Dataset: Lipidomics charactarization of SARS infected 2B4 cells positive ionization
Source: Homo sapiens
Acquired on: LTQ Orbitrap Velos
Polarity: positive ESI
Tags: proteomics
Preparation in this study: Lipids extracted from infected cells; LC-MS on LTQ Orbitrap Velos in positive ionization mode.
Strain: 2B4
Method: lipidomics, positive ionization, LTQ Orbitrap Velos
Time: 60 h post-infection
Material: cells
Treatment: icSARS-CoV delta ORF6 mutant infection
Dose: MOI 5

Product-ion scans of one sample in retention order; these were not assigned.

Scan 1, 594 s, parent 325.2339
313.0042; 12
308.2579; 45
307.1694; 51
307.1325; 32
297.1850; 15
297.0092; 17
283.1339; 13
279.1909; 15
279.1385; 15
269.1303; 94
255.1558; 20
233.1506; 19
226.1799; 100
213.0672; 12
209.1144; 35
208.1692; 73
207.1013; 24
165.0899; 48
163.0725; 15
135.0803; 12
133.0647; 40
100.1121; 16

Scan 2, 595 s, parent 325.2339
308.2120; 20
307.1215; 59
297.1313; 6
293.1476; 7
283.1860; 4
279.1566; 100
269.0812; 19
265.1295; 5
255.0997; 7
133.0478; 6

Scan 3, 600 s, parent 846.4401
846.4396; 15
829.2507; 36
828.2905; 30
771.7398; 6
754.3559; 8
729.3257; 8
727.7474; 14
719.0570; 8
717.2700; 6
709.2683; 12
683.8790; 7
682.5901; 9
661.6538; 56
618.3152; 17
601.2580; 8
586.7225; 23
581.4446; 9
535.2069; 11
511.2513; 8
442.4289; 10
432.3217; 100
415.3429; 68

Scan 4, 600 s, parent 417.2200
121.0919; 14
120.0887; 64
119.0853; 100

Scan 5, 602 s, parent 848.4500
832.2825; 16
831.4344; 100
830.6611; 73
829.9706; 45
819.1202; 15
818.3512; 15
817.2251; 15
813.2377; 96
803.5062; 19
788.5048; 27
785.4705; 22
767.2935; 52
747.5952; 62
715.3376; 34
702.5525; 16
663.7180; 85
649.6046; 89
627.4454; 16
439.1721; 31
433.2806; 23
417.2725; 17
416.3892; 30

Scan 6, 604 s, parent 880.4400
863.3310; 21
862.2700; 20
848.4741; 12
845.5112; 51
836.6044; 8
834.3705; 4
820.4672; 5
807.9871; 5
793.5446; 4
786.3431; 6
775.6620; 4
751.2305; 7
711.3615; 4
695.4636; 9
665.3466; 100
450.3013; 25
323.2208; 5

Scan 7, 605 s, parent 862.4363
845.4090; 61
844.4616; 91
832.4693; 11
827.4833; 100
826.5660; 21
819.3035; 10
818.6111; 11
816.3901; 17
802.4996; 12
785.5046; 7
775.4908; 11
768.1725; 10
763.1563; 8
728.2885; 10
695.4144; 44
677.5277; 73
674.2244; 9
655.5901; 7
651.6124; 49
601.7345; 11
432.3443; 7
283.0125; 9

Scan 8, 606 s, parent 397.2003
379.1787; 17
355.1423; 8
327.1358; 14
277.0520; 4
263.0848; 16
247.0686; 5
133.0056; 6
119.0607; 100

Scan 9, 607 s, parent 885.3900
868.3770; 6
867.4030; 12
625.5967; 25
624.5967; 4
603.4604; 5
455.1389; 76
454.1508; 100
453.1522; 75
282.9820; 11

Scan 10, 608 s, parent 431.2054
135.0800; 100
134.0678; 5
133.0643; 21
119.0853; 40

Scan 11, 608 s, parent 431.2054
413.1831; 47
297.1063; 96
281.1121; 18
280.1165; 14
279.0815; 19
135.0301; 100
119.0604; 35

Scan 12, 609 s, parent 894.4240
877.4171; 100
876.4482; 83
862.3520; 9
859.3879; 62
858.6753; 11
850.3721; 20
848.3726; 13
841.4641; 18
838.4412; 15
834.6215; 8
831.4581; 12
778.1541; 9
761.3643; 11
760.2699; 16
759.3368; 15
756.3339; 8
725.4517; 9
709.6393; 20
634.5486; 22
612.5383; 12
611.5707; 9
469.1735; 10

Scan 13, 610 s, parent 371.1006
355.0690; 43
353.2093; 6
325.2149; 5
299.0611; 5
297.1227; 19
285.0089; 100
268.9776; 7
266.9984; 4
91.0573; 14

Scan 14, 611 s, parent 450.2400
433.2029; 100
432.2799; 27
431.2682; 5
415.2272; 6
394.1010; 9
383.1860; 11
299.1198; 4

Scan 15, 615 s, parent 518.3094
509.9944; 6
502.2185; 5
501.2143; 100
500.3051; 58
499.3780; 10
487.4658; 4
483.3003; 73
482.1087; 7
472.2764; 8
465.2565; 9
462.3232; 8
461.2711; 8
455.2812; 5
442.2914; 8
431.2957; 5
297.1247; 8
184.0168; 4

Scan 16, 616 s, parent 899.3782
892.9219; 16
882.4520; 52
881.3785; 100
864.5210; 24
853.4528; 9
843.4141; 11
841.9723; 14
839.6337; 9
812.9161; 10
806.5716; 12
801.5584; 15
790.1039; 10
773.2504; 9
737.4287; 14
685.2228; 11
639.5728; 27
637.4406; 13
620.5176; 10
585.3379; 9
503.2240; 10
469.1841; 35
453.2000; 16

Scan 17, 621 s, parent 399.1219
382.1605; 8
381.1977; 100
380.3202; 6
371.2163; 8
369.2101; 8
363.1851; 15
361.2715; 5
357.1837; 6
353.2101; 14
343.1268; 6
329.1536; 20
299.1305; 40
297.1465; 25
285.1147; 22
249.0812; 23
213.0425; 19
199.0627; 4
195.0266; 5
187.0923; 12
133.0140; 8
119.0481; 33

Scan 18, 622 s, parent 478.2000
469.7051; 17
461.2175; 70
460.2099; 96
443.2619; 14
432.2118; 100
429.1923; 9
415.2767; 26
358.0682; 13
344.1740; 9
328.1458; 15
281.1433; 11
280.1819; 11
269.1013; 8
268.0755; 9
253.1152; 16
252.1123; 16
251.1585; 17
210.0773; 9
209.1009; 10
121.0196; 12
120.0162; 37
119.0549; 69

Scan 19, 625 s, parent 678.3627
661.4210; 100
660.3280; 14
643.1603; 6
493.2503; 24
184.0171; 12

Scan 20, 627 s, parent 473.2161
456.1256; 7
455.1825; 60
427.2293; 11
417.2839; 5
353.0733; 6
337.0632; 8
119.0226; 100

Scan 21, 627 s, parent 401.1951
365.2288; 14
347.2184; 7
301.1172; 10
214.0576; 16
213.0543; 13
133.0646; 4
119.0854; 100

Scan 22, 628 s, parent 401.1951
384.2104; 5
383.2135; 60
365.2281; 43
355.1914; 7
347.1634; 7
345.1215; 5
331.2258; 10
301.0873; 8
265.1064; 12
235.0694; 4
233.0871; 10
215.0718; 8
151.0310; 9
133.0596; 9
119.0475; 100

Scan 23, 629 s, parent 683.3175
683.3215; 100
674.8458; 3
666.3591; 13
665.3210; 22
655.1471; 3
653.4352; 3
651.3488; 2
648.4073; 5
647.4526; 2
641.3955; 2
639.4148; 3
637.3530; 3
627.0362; 2
623.4263; 3
595.1803; 3
589.2211; 2
585.3620; 3
569.2879; 3
549.3555; 2
498.4711; 2
417.2863; 3
269.1877; 3

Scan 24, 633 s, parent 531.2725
411.1746; 100
397.1811; 54
307.0916; 70
295.0761; 5
279.0866; 15
277.0735; 4
261.0661; 11
247.1021; 6
243.0626; 32
237.1351; 10
235.1306; 67
217.0707; 5
199.0561; 4
157.0291; 4
133.0153; 31
119.0504; 35

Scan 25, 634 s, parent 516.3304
507.2462; 4
500.0583; 7
499.2744; 100
498.3072; 73
486.2580; 20
485.2455; 8
484.2737; 4
481.2964; 35
470.3062; 10
460.2003; 14
456.3040; 6
453.2963; 8
440.3207; 6
436.3137; 5
428.0270; 4
416.2683; 11
415.2027; 46
382.1839; 21
375.2311; 25
289.9923; 4
138.0616; 12

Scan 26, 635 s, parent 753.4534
737.0297; 9
736.4144; 100
735.3243; 33
725.2751; 4
717.6780; 6
707.3859; 5
693.4117; 97
655.3056; 5
437.2394; 8
393.3551; 6
339.1818; 59
338.2601; 4
293.2096; 21
279.1724; 10
233.1351; 15

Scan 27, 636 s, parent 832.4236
815.4183; 74
814.5761; 23
797.4164; 100
789.4174; 11
788.5578; 13
777.3000; 9
769.4493; 9
751.2134; 19
745.6258; 15
699.4512; 9
633.8304; 8
617.1129; 15
519.2873; 17
439.1812; 8
438.2184; 20
437.1981; 16
427.2574; 11
383.2981; 9
355.1043; 19
339.1512; 10
295.1592; 19
184.0559; 9

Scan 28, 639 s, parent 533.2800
515.3054; 39
413.1966; 55
412.2032; 100
411.2052; 32
399.2104; 25
398.2143; 57
397.2366; 21
309.1224; 23
308.1146; 58
307.1133; 49
280.1255; 14
279.1040; 13
262.1049; 12
244.0859; 25
243.0984; 24
237.1144; 22
236.1371; 66
235.1355; 51
134.0495; 18
133.0208; 37
120.0507; 25
119.0442; 47

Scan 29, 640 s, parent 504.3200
487.2690; 100
486.2675; 19
469.2551; 27
459.2760; 9
458.2865; 8
430.2704; 7
419.3385; 6
415.2137; 20

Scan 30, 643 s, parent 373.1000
357.0666; 40
355.1536; 7
345.1494; 6
336.2240; 8
335.2178; 28
318.2121; 7
317.2077; 32
303.1150; 7
299.1187; 70
298.1270; 9
297.1234; 7
287.0060; 92
286.0093; 13
285.1270; 6
285.0088; 23
265.1410; 8
211.0750; 100
192.1504; 6
183.0797; 8
175.0761; 8
167.1062; 8
91.0574; 18

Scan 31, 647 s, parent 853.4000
836.4930; 5
835.4782; 5
654.6370; 11
439.1728; 73
438.1673; 100
437.1558; 63

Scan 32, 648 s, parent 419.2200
402.2113; 14
401.1858; 58
391.2753; 7
383.1890; 24
373.1575; 11
363.1716; 37
349.2166; 5
299.1100; 22
298.0780; 27
297.0709; 13
283.1524; 10
281.1692; 8
280.1242; 8
279.1240; 5
135.0400; 7
134.1057; 6
133.0258; 5
127.0891; 7
122.0270; 8
121.0363; 49
120.0302; 100
119.0404; 92

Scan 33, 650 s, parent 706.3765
706.3780; 5
689.3676; 21
688.3617; 15
671.3262; 100
653.3720; 7
521.3761; 5
183.9888; 53

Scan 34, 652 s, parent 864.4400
864.4372; 36
847.5739; 100
846.4273; 46
841.2401; 5
834.4611; 9
832.3764; 6
829.4358; 35
820.5369; 8
808.4277; 7
804.4518; 6
767.6552; 8
763.4761; 18
754.2268; 5
703.3500; 6
679.6064; 67
678.5099; 5
653.6316; 60
652.8265; 8
636.5486; 5
605.8853; 7
450.2778; 6
449.3249; 7

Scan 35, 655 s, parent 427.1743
409.1853; 23
277.0923; 100
259.0506; 12
247.0527; 18
132.9949; 22
126.9838; 4

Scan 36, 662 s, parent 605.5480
605.5566; 100
588.3483; 15
587.2637; 9
570.3788; 3
559.2904; 2
549.3699; 3
531.5114; 11
494.2526; 3
491.1151; 9
341.2725; 3
323.2659; 2
321.2466; 10
267.2199; 19
266.2072; 3
265.2121; 47
249.2555; 4
247.2061; 10
165.0952; 3
151.0619; 3
149.0554; 3
137.0275; 2
135.0466; 4

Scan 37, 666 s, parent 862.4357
844.5497; 65
827.4875; 95
819.2453; 15
802.4072; 20
775.4929; 34
760.4952; 11
726.4533; 18
684.4332; 23
677.6822; 100
675.9648; 10
655.7535; 11
651.6405; 75
621.5889; 10
579.2682; 11
555.3494; 12
520.5876; 18
461.0483; 12
448.4699; 21
283.0717; 11
257.0997; 16
249.1313; 12
236.0590; 12

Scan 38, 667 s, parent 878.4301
861.5734; 97
860.6071; 100
859.8939; 14
843.4441; 63
842.5684; 15
832.5215; 16
822.4164; 15
818.6062; 12
817.3566; 14
791.5519; 56
790.2452; 14
780.8014; 14
764.4028; 12
745.5429; 18
715.2852; 11
693.6361; 14
659.3574; 12
626.4555; 11
605.3372; 11
587.5871; 11
577.4300; 15
302.0818; 13

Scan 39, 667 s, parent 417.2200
297.0773; 24
296.0724; 18
295.0320; 5
279.0823; 8
278.0827; 6
132.9988; 5
127.9571; 4
126.9836; 7
121.0437; 18
120.0387; 68
119.0284; 100

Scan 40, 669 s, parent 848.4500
831.6703; 6
830.6039; 10
818.0009; 4
747.5276; 12
533.2786; 5
434.2526; 8
433.3571; 13
432.3898; 11
417.2594; 55
416.1871; 100
415.1710; 58

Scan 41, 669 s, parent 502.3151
485.9898; 7
485.2684; 100
484.1935; 37
472.4113; 5
467.3375; 5
446.2787; 5
443.1384; 8
430.2798; 4
429.2357; 31
428.3894; 10
415.2010; 19
413.2656; 10
391.1388; 4
373.1061; 15
372.0264; 17
361.3178; 7
323.0995; 9

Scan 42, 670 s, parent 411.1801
394.2363; 4
393.2333; 21
392.3564; 9
375.2744; 5
277.0587; 9
261.0640; 33
243.0670; 29
133.0201; 100
111.0099; 9

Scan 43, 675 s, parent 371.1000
355.0693; 24
353.2153; 7
335.2551; 12
315.1426; 4
299.0609; 6
297.1225; 39
285.0091; 100
283.1431; 28
281.0501; 4
268.9779; 9
266.9989; 6
195.1377; 8
185.1172; 4
159.0473; 4
113.0417; 7
91.0573; 17

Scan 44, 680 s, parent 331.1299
313.1742; 38
312.2229; 7
303.1753; 6
295.1588; 5
285.1535; 8
275.0867; 100
249.2129; 4
231.0449; 36
227.0584; 7
180.9987; 6
175.0149; 58
83.0625; 9

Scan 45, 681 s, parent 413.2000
339.1689; 12
226.1794; 5
198.1484; 7
135.0800; 10
134.0679; 12
133.0645; 100
129.0544; 23
121.0282; 8
119.0853; 56
111.0439; 10

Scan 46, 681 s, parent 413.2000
396.2739; 38
395.2094; 80
394.1966; 4
385.1855; 5
378.2929; 7
377.2336; 7
367.1796; 11
357.1301; 4
339.1599; 11
279.1005; 100
278.1118; 4
277.1367; 7
263.0941; 17
261.0685; 5
245.0849; 17
227.0662; 8
215.0521; 10
199.0811; 9
173.0546; 7
133.0109; 34
128.9877; 12
119.0502; 45

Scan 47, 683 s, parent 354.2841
337.1482; 45
175.0453; 78
103.0698; 100

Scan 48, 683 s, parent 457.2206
439.1820; 35
337.0919; 14
321.0893; 12
259.0429; 5
119.0324; 100

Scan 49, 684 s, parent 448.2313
432.1335; 18
431.2042; 100
430.2480; 31
429.2581; 7
417.2457; 4
413.1521; 11
412.3124; 4
404.1645; 7
402.1827; 5
392.1553; 6
388.2797; 4
377.1997; 5
357.2089; 7
356.1496; 6
314.1967; 9
239.1115; 19
210.1401; 7

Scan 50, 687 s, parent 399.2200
381.1713; 19
329.0331; 4
299.1194; 11
279.0524; 34
263.0761; 11
261.0480; 19
132.9933; 5
128.9900; 8
120.0391; 5
119.0313; 100

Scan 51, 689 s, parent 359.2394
342.1454; 14
341.1790; 100
340.2512; 6
331.1606; 10
327.0023; 9
323.2504; 12
321.2338; 10
317.0583; 8
315.1693; 5
313.1548; 13
303.1202; 19
299.2210; 8
287.1462; 5
285.2138; 9
277.0529; 5
271.0855; 7
269.1266; 5
253.0891; 5

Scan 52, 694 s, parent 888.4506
606.5518; 19
284.0220; 15
283.0183; 100

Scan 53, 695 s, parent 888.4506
871.3828; 18
870.4354; 26
853.3845; 16
815.3579; 4
813.5267; 4
703.7125; 10
645.6853; 6
628.5346; 96
627.6196; 18
606.6107; 32
605.5750; 16
283.9442; 15
282.9674; 100

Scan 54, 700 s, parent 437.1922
420.2956; 26
419.2520; 100
418.2838; 12
405.1586; 6
402.2496; 6
401.1795; 15
391.2204; 10
388.2308; 4
381.1858; 12
377.2059; 5
367.1835; 5
363.2200; 44
303.1022; 8
228.1790; 18
227.1558; 11
210.1501; 30

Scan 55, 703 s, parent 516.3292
507.4752; 8
499.3121; 100
498.2860; 17
481.2458; 6
470.2599; 6
460.2625; 9
443.2787; 14
373.1729; 29
337.1642; 5

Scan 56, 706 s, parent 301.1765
284.1434; 4
283.1357; 100
282.1968; 7
273.1379; 16
265.1304; 7
259.1064; 8
257.0930; 4
255.1361; 34
245.0756; 13
241.1146; 7
231.0591; 5
227.0690; 4

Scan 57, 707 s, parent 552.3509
536.9551; 4
536.2930; 100
535.2106; 19
523.2809; 4
312.1418; 15
311.1610; 11
266.1324; 88
265.1363; 75

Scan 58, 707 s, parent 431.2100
415.0543; 14
414.1643; 16
413.2115; 61
412.2923; 9
385.2163; 23
375.1730; 9
368.3135; 10
361.2571; 58
357.1821; 44
343.0090; 16
320.8828; 49
318.9017; 26
317.1252; 100
311.1318; 13
310.0983; 9
297.0933; 14
296.1000; 8
135.0342; 12
134.0334; 36
133.0408; 51
120.0296; 36
119.0470; 63

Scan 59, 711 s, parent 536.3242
520.9168; 31
460.9512; 6
415.0334; 9
344.9779; 5
299.0612; 28
281.0509; 18
184.0728; 6
167.0549; 4
149.0448; 11
115.0751; 100

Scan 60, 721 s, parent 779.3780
762.4650; 13
761.4366; 38
749.3180; 5
744.4680; 13
743.4298; 7
735.5950; 4
733.3828; 5
720.6310; 7
719.4920; 21
681.4757; 6
611.3255; 100
595.5820; 4
594.6339; 11
593.6252; 5
580.5340; 6
493.3632; 8
393.3771; 4
392.4005; 5
365.2756; 6
327.2281; 11
209.0556; 24
183.9748; 4

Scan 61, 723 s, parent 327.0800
310.1540; 5
309.1667; 100
308.1540; 16
299.1760; 9
295.1680; 5
294.1646; 9
291.1952; 46
285.1338; 5
283.1319; 16
282.1754; 5
281.1191; 91
271.1024; 34
270.1275; 8
269.1372; 5
267.1481; 5
257.1141; 19
253.1615; 30
250.9559; 13
223.0697; 7
221.1027; 11

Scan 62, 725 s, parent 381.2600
364.2103; 25
363.1903; 100
362.1789; 9
353.1561; 10
349.1909; 17
346.1628; 6
345.2473; 19
339.2428; 8
335.2542; 24
325.2198; 13
321.1673; 10
311.1332; 6
307.1645; 11
291.2505; 4
281.1421; 11
280.1509; 31
279.0776; 15
263.1241; 4
261.1917; 6
255.0899; 4
231.1328; 6
185.0543; 46

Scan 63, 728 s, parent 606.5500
597.5096; 79
589.2663; 100
588.2883; 48
576.0497; 18
571.2652; 58
553.2485; 11
551.2923; 13
550.4746; 11
541.4500; 14
532.5548; 18
531.6216; 12
501.2149; 11
499.0689; 19
341.2982; 13
322.2668; 17
321.2896; 14
268.2001; 19
267.1923; 39
266.1984; 58
265.2080; 85
248.2348; 16
247.1857; 16
